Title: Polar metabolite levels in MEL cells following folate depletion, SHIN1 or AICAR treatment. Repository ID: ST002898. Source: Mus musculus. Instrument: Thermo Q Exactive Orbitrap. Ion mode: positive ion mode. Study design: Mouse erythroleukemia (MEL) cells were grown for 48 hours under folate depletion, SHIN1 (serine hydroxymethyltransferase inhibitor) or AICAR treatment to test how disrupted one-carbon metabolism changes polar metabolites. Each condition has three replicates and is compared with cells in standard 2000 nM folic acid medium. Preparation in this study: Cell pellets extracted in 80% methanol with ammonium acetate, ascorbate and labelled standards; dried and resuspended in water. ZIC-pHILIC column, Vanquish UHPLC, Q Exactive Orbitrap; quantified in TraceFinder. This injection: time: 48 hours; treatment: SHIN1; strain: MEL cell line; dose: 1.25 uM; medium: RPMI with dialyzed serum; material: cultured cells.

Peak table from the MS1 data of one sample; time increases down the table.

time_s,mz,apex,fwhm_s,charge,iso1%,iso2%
553,147.069,8.6e5,16,-,-,-
553,235.634,7.3e5,14,-,-,-
553,147.086,6.0e5,16,-,-,-
553,130.043,5.9e5,14,-,-,-
553,191.040,5.6e5,11,-,-,-
553,189.124,3.2e5,14,-,-,-
553,118.066,3.0e5,46,-,-,-
553,210.073,2.8e5,9,-,-,-
553,342.073,2.4e5,15,-,-,-
556,358.164,8.3e5,10,1,18,-
556,394.136,8.0e5,8,1,13,-
556,151.048,6.3e5,14,-,-,-
556,185.033,4.9e5,14,-,-,-
556,293.145,4.4e5,9,-,-,-
556,152.032,3.6e5,14,-,-,-
556,316.127,3.0e5,10,1,23,-
556,279.686,2.8e5,15,2,41,-
558,130.045,1.5e6,16,-,-,-
558,130.055,1.5e6,11,-,-,-
558,130.054,1.2e6,14,-,-,-
558,131.047,9.3e5,18,-,-,-
558,428.037,7.9e5,11,-,-,-
558,147.085,7.5e5,11,-,-,-
558,384.549,4.2e5,11,2,32,-
558,147.065,4.1e5,11,-,-,-
558,219.061,3.1e5,11,-,-,-
560,542.069,2.0e6,13,1,22,5
560,686.099,1.5e6,14,1,26,-
560,73.790,1.1e6,14,-,-,-
560,73.789,7.9e5,14,-,-,-
560,174.088,7.9e5,18,-,-,-
560,126.022,6.8e5,16,-,-,-
560,330.095,3.5e5,11,-,-,-
560,220.082,3.3e5,25,-,-,-
560,768.091,3.0e5,9,-,-,-
560,147.091,2.6e5,11,-,-,-
560,73.902,2.3e5,14,-,-,-
561,524.058,5.0e5,13,1,15,-
561,424.571,2.2e5,9,2,64,-
562,199.072,5.1e5,14,-,-,-
562,197.092,4.6e5,41,-,-,-
562,132.077,3.7e5,16,-,-,-
562,848.135,2.7e5,9,-,-,-
562,188.103,2.5e5,18,-,-,-
563,281.062,3.5e5,9,1,5,-
565,141.018,9.0e5,11,-,-,-
565,74.024,6.3e5,11,-,-,-
565,361.057,4.0e5,9,-,-,-
565,157.061,3.6e5,18,-,-,-
565,139.087,2.8e5,21,-,-,-
565,265.114,2.7e5,7,-,-,-
565,95.013,2.6e5,9,-,-,-
565,287.083,2.6e5,9,-,-,-
566,298.040,7.2e5,13,-,-,-
566,378.084,2.3e5,9,-,-,-
567,192.050,1.3e6,16,-,-,-
567,177.025,6.1e5,16,-,-,-
567,194.066,5.1e5,11,-,-,-
567,134.058,4.8e5,14,-,-,-
567,171.017,4.4e5,11,-,-,-
567,323.145,4.3e5,11,-,-,-
567,258.061,3.7e5,14,-,-,-
567,389.178,3.6e5,10,1,17,-
567,263.002,3.4e5,13,-,-,-
567,129.018,3.4e5,11,-,-,-
567,383.039,3.0e5,9,-,-,-
567,493.111,2.7e5,7,-,-,-
567,117.038,2.5e5,11,-,-,-
567,254.161,2.4e5,11,-,-,-
568,268.103,1.4e6,10,1,13,1
568,361.183,1.2e6,13,1,16,-
568,473.120,1.1e6,13,1,16,2
568,329.062,4.0e5,10,1,26,-
569,174.040,1.1e6,37,-,-,-
569,420.107,4.0e5,11,1,22,-
569,205.082,3.8e5,11,-,-,-
569,255.059,3.7e5,13,-,-,-
569,210.061,3.7e5,11,-,-,-
569,404.112,2.7e5,10,1,15,-
569,119.090,2.5e5,48,-,-,-
569,176.103,2.3e5,16,-,-,-
569,285.071,2.2e5,11,-,-,-
569,172.116,2.2e5,46,-,-,-
569,276.072,2.1e5,14,-,-,-
569,146.045,2.1e5,21,-,-,-
570,322.124,2.6e5,8,-,-,-
570,304.115,2.2e5,10,-,-,-
571,338.342,1.5e6,22,1,20,1
571,292.042,1.4e6,10,1,16,18
571,188.019,1.2e6,14,-,-,-
571,180.087,1.1e6,18,-,-,-
571,172.061,9.6e5,14,-,-,-
571,203.067,8.2e5,14,-,-,-
571,185.092,7.9e5,16,-,-,-
571,321.093,6.9e5,14,1,13,-
571,334.125,5.9e5,10,1,12,-
571,144.066,5.6e5,18,-,-,-
571,251.070,5.6e5,10,-,-,-
571,134.045,4.1e5,11,-,-,-
571,215.066,3.2e5,14,-,-,-
571,209.077,3.0e5,14,-,-,-
571,125.076,2.7e5,16,-,-,-
571,216.098,2.5e5,14,-,-,-
571,118.050,2.5e5,18,-,-,-
571,248.077,2.5e5,16,-,-,-
571,142.014,2.4e5,9,-,-,-
571,344.066,2.4e5,10,-,-,-
571,112.051,2.3e5,16,-,-,-
571,264.071,2.3e5,16,-,-,-
571,204.087,2.3e5,23,-,-,-
571,279.119,2.1e5,11,-,-,-
573,263.087,9.5e5,10,-,-,-
573,276.196,6.5e5,50,1,17,-
573,306.082,6.0e5,13,1,12,-
573,294.082,3.6e5,17,1,5,-
573,365.114,2.2e5,9,1,29,-
574,87.044,1.7e6,11,-,-,-
574,86.060,1.7e6,14,-,-,-
574,339.103,1.3e6,11,1,10,1
574,191.066,1.2e6,14,-,-,-
574,231.983,6.9e5,14,-,-,-
574,361.086,6.4e5,14,1,17,-
574,159.998,5.6e5,11,-,-,-
574,217.082,4.0e5,16,-,-,-
574,361.172,3.9e5,10,1,20,-
574,226.180,3.9e5,46,-,-,-
574,247.093,3.8e5,18,-,-,-
574,305.098,3.3e5,15,-,-,-
574,173.056,3.1e5,16,-,-,-
574,293.098,2.9e5,15,-,-,-
574,440.977,2.8e5,10,1,9,-
574,336.093,2.6e5,14,-,-,-
574,122.085,2.3e5,23,-,-,-
574,272.088,2.2e5,11,-,-,-
575,320.098,3.0e5,16,-,-,-
576,219.098,1.2e6,23,1,11,-
576,267.098,9.5e5,9,-,-,-
576,296.109,5.7e5,8,-,-,-
576,246.097,5.2e5,11,-,-,-
576,203.114,4.9e5,14,-,-,-
576,238.092,4.8e5,16,-,-,-
576,245.077,3.7e5,21,-,-,-
576,276.119,3.6e5,8,-,-,-
576,120.045,3.2e5,11,-,-,-
576,163.072,2.9e5,18,-,-,-
576,152.072,2.7e5,9,-,-,-
576,366.096,2.5e5,10,1,26,-
576,315.031,2.3e5,8,-,-,-
576,265.103,2.3e5,16,-,-,-
576,304.119,2.2e5,9,-,-,-
577,264.108,6.0e5,9,-,-,-
577,441.163,2.7e5,11,-,-,-
578,229.082,1.3e6,11,-,-,-
578,157.170,7.6e5,82,-,-,-
578,273.108,6.7e5,10,1,15,-
578,384.115,4.7e5,10,1,16,-
578,177.087,4.2e5,34,-,-,-
578,266.123,3.6e5,13,-,-,-
578,344.182,3.3e5,9,-,-,-
578,167.082,2.7e5,14,-,-,-
578,309.129,2.3e5,11,-,-,-
578,175.035,2.3e5,9,-,-,-
581,252.108,1.5e6,10,-,-,-
581,110.057,1.5e6,14,-,-,-
581,228.090,7.7e5,27,-,-,-
581,150.076,4.9e5,14,-,-,-
581,169.097,4.6e5,25,-,-,-
581,338.119,4.2e5,10,-,-,-
581,333.177,3.2e5,9,-,-,-
581,118.079,2.7e5,21,-,-,-
581,399.166,2.6e5,7,-,-,-
581,214.100,2.3e5,9,-,-,-
582,386.192,2.2e5,10,-,-,-
583,330.073,1.8e6,10,1,12,8
583,250.093,1.5e6,11,1,11,-
583,234.077,4.8e5,14,-,-,-
583,129.139,4.6e5,37,-,-,-
583,339.065,3.6e5,11,1,9,6
583,391.183,3.4e5,9,-,-,-
583,346.047,3.1e5,10,-,-,-
583,275.072,2.9e5,9,-,-,-
583,492.122,2.8e5,13,1,9,-
583,359.148,2.8e5,7,-,-,-
583,320.037,2.6e5,10,-,-,-
583,320.061,2.3e5,13,1,5,-
585,238.045,1.5e6,11,-,-,-
585,425.045,1.2e6,15,1,27,-
585,192.025,7.5e5,16,-,-,-
585,198.053,6.5e5,9,-,-,-
585,315.154,4.2e5,10,-,-,-
585,130.090,3.4e5,14,-,-,-
585,306.075,2.6e5,13,-,-,-
585,260.027,2.5e5,9,-,-,-
585,295.114,2.5e5,11,-,-,-
585,226.038,2.5e5,9,-,-,-
587,148.052,1.9e6,14,-,-,-
587,131.034,1.4e6,11,-,-,-
587,148.108,1.3e6,14,-,-,-
587,148.051,1.2e6,14,-,-,-
587,131.047,5.9e5,16,-,-,-
587,85.028,5.8e5,14,-,-,-
587,333.061,4.0e5,13,1,5,-
587,152.032,2.8e5,9,-,-,-
587,421.112,2.4e5,7,-,-,-
587,339.077,2.4e5,7,-,-,-
587,337.088,2.3e5,14,-,-,-
590,258.110,2.0e6,5,-,-,-
590,317.083,1.9e6,11,1,13,18
590,171.077,1.7e6,14,-,-,-
590,148.012,1.5e6,11,-,-,-
590,130.055,1.2e6,9,-,-,-
590,130.046,1.1e6,9,-,-,-
590,211.056,7.2e5,14,-,-,-
590,130.010,3.7e5,9,-,-,-
590,480.114,3.5e5,11,1,6,-
590,252.083,3.2e5,7,-,-,-
590,353.097,3.1e5,13,-,-,-
592,184.139,1.6e6,16,-,-,-
592,353.109,1.4e6,10,1,4,-
592,389.122,1.2e6,8,-,-,-
592,98.984,6.8e5,18,-,-,-
592,500.149,4.6e5,8,1,12,-
592,297.588,3.3e5,8,-,-,-
593,284.033,4.0e5,18,-,-,-
594,222.029,1.5e6,16,-,-,-
594,395.161,1.3e6,13,-,-,-
594,260.077,2.6e5,7,-,-,-
594,82.014,2.6e5,51,-,-,-
594,378.124,2.5e5,7,-,-,-
594,366.025,2.4e5,15,1,7,4
594,505.085,2.4e5,7,-,-,-
597,410.093,2.3e5,18,1,9,-
599,184.085,1.5e6,14,-,-,-
599,263.050,8.4e5,11,-,-,-
599,336.140,8.0e5,10,1,13,-
599,345.106,7.7e5,7,1,4,-
599,229.082,5.3e5,9,-,-,-
599,427.120,4.4e5,18,-,-,-
599,560.079,2.6e5,11,-,-,-
599,304.060,2.6e5,11,-,-,-
600,340.028,1.6e6,22,1,12,1
600,263.087,8.2e5,11,-,-,-
600,435.100,3.2e5,11,1,33,8
600,371.119,2.5e5,11,-,-,-
601,74.024,1.1e6,11,-,-,-
601,166.062,6.9e5,21,-,-,-
601,152.072,4.4e5,9,-,-,-
601,127.050,3.9e5,64,-,-,-
601,244.082,3.3e5,16,-,-,-
601,381.080,3.1e5,15,-,-,-
601,97.991,2.3e5,53,-,-,-
602,360.150,5.8e5,30,-,-,-
602,398.083,5.2e5,10,1,8,-
603,324.093,5.9e5,11,1,16,-
603,219.098,3.8e5,16,-,-,-
603,306.082,3.6e5,11,1,6,-
603,210.035,3.5e5,16,-,-,-
603,361.103,2.9e5,10,1,5,-
603,184.047,2.9e5,9,-,-,-
603,760.584,2.8e5,37,-,-,-
606,365.105,1.4e6,16,1,13,-
606,166.078,1.0e6,16,-,-,-
606,175.072,9.8e5,14,-,-,-
606,339.120,5.3e5,14,1,15,-
606,441.138,2.2e5,10,1,7,-
607,450.118,4.7e5,11,-,-,-
608,166.065,9.4e5,11,-,-,-
608,158.165,7.2e5,48,-,-,-
608,240.108,3.3e5,14,-,-,-
608,166.128,3.2e5,18,-,-,-
608,121.069,2.7e5,18,-,-,-
608,348.022,2.2e5,11,-,-,-
609,361.052,8.6e5,11,1,15,-
610,123.040,1.1e6,135,-,-,-
610,113.071,8.2e5,16,-,-,-
610,277.151,7.1e5,11,1,10,-
610,167.068,6.5e5,21,-,-,-
610,192.068,3.5e5,18,-,-,-
610,245.061,3.4e5,9,-,-,-
610,228.090,3.4e5,37,-,-,-
610,129.066,3.2e5,51,-,-,-
610,491.033,3.1e5,9,1,8,-
610,269.049,3.1e5,22,-,-,-
610,249.108,2.7e5,25,-,-,-
610,450.020,2.7e5,14,-,-,-
610,181.083,2.5e5,11,-,-,-
610,249.064,2.4e5,14,-,-,-
610,287.159,2.2e5,9,-,-,-
610,244.048,2.2e5,14,-,-,-
611,310.113,7.3e5,13,1,16,-
613,270.045,1.5e6,21,1,6,4
613,166.079,1.1e6,11,1,10,-
613,773.153,9.2e5,11,1,28,-
613,136.062,5.5e5,48,-,-,-
613,377.159,3.5e5,18,1,18,-
613,417.048,3.2e5,9,-,-,-
613,428.180,3.0e5,10,1,10,-
614,522.134,1.2e6,16,-,-,-
614,315.059,6.4e5,11,1,12,-
615,205.082,1.4e6,18,-,-,-
615,261.570,1.2e6,13,2,21,-
615,215.016,4.8e5,18,-,-,-
615,112.051,4.2e5,23,-,-,-
615,175.024,3.3e5,76,-,-,-
615,396.107,2.3e5,10,1,10,-
616,422.036,7.5e5,11,-,-,-
617,138.055,1.8e6,14,-,-,-
617,630.072,1.3e6,18,1,22,-
617,625.116,8.2e5,16,-,-,-
617,508.188,7.8e5,20,1,21,3
617,405.010,7.7e5,11,1,12,2
617,168.066,4.8e5,14,-,-,-
617,164.128,3.5e5,60,-,-,-
617,523.137,3.2e5,14,-,-,-
617,224.077,2.8e5,14,-,-,-
617,292.103,2.6e5,17,-,-,-
618,324.059,1.1e6,13,1,10,-
619,615.155,1.2e6,11,1,23,-
619,144.066,6.1e5,18,-,-,-
619,302.087,5.0e5,20,1,15,-
619,343.124,3.9e5,25,1,6,3
619,274.092,3.3e5,14,1,18,-
619,325.113,2.8e5,18,-,-,-
619,652.053,2.8e5,18,-,-,-
619,126.055,2.6e5,18,-,-,-
622,201.051,4.8e5,18,-,-,-
622,231.061,4.3e5,12,-,-,-
622,233.066,4.2e5,12,-,-,-
622,215.067,3.7e5,14,-,-,-
622,257.234,3.7e5,36,1,20,-
622,205.046,3.3e5,14,-,-,-
622,282.035,3.0e5,10,-,-,-
622,144.982,3.0e5,67,-,-,-
622,215.055,2.3e5,12,-,-,-
622,323.109,2.2e5,32,-,-,-
624,293.098,1.9e6,14,1,10,-
624,276.119,1.1e6,18,1,10,-
624,190.108,7.6e5,223,-,-,-
624,336.093,3.4e5,18,-,-,-
624,338.119,3.2e5,10,-,-,-
624,356.130,2.8e5,16,-,-,-
624,164.067,2.6e5,53,-,-,-
625,307.161,3.4e5,16,1,26,-
626,191.067,1.9e6,16,-,-,-
626,216.051,5.0e5,18,-,-,-
626,263.013,3.2e5,10,-,-,-
626,192.087,2.4e5,35,-,-,-
629,241.031,2.0e6,12,-,-,-
629,213.048,8.2e5,14,-,-,-
629,235.093,6.7e5,25,-,-,-
629,155.045,4.4e5,14,-,-,-
629,271.027,3.4e5,10,-,-,-
629,251.041,2.4e5,10,-,-,-
629,428.177,2.3e5,10,-,-,-
631,234.077,8.3e5,46,1,10,-
631,187.072,3.9e5,16,-,-,-
631,292.114,3.3e5,12,1,5,-
631,455.127,3.2e5,10,1,8,-
631,206.066,2.8e5,18,-,-,-
631,868.139,2.6e5,14,-,-,-
631,184.083,2.5e5,39,-,-,-
632,411.067,2.5e5,14,1,19,-
633,349.055,1.3e6,12,1,10,-
633,137.046,4.6e5,14,-,-,-
633,232.141,2.7e5,16,-,-,-
633,193.082,2.6e5,21,-,-,-
633,371.036,2.2e5,10,-,-,-
638,260.197,1.0e6,15,1,15,-
638,221.077,7.9e5,14,-,-,-
638,253.009,2.4e5,9,-,-,-
639,296.098,1.9e6,10,1,9,-
639,262.103,1.2e6,13,-,-,-
640,298.080,5.1e5,14,-,-,-
640,150.998,4.7e5,21,-,-,-
640,196.082,3.5e5,11,-,-,-
640,204.051,3.0e5,21,-,-,-
643,338.077,6.9e5,10,1,4,-
643,349.074,5.2e5,21,-,-,-
643,248.088,4.6e5,11,-,-,-
643,174.040,4.0e5,55,-,-,-
643,222.983,3.5e5,21,-,-,-
643,268.104,3.2e5,30,-,-,-
643,236.077,3.1e5,25,-,-,-
643,128.034,3.0e5,37,-,-,-
643,260.077,2.6e5,41,-,-,-
643,395.094,2.4e5,10,-,-,-
643,264.071,2.3e5,26,-,-,-
643,176.103,2.3e5,64,-,-,-
645,149.056,1.9e6,28,1,5,-
645,187.035,1.5e6,18,1,5,-
645,344.119,7.5e5,10,1,11,-
645,223.075,7.4e5,11,-,-,-
645,177.051,5.9e5,11,-,-,-
645,257.077,4.6e5,11,-,-,-
645,321.093,3.8e5,61,-,-,-
645,133.061,3.7e5,53,-,-,-
645,192.051,3.7e5,55,-,-,-
645,143.045,3.2e5,21,-,-,-
645,240.142,3.2e5,131,-,-,-
645,169.025,3.0e5,21,-,-,-
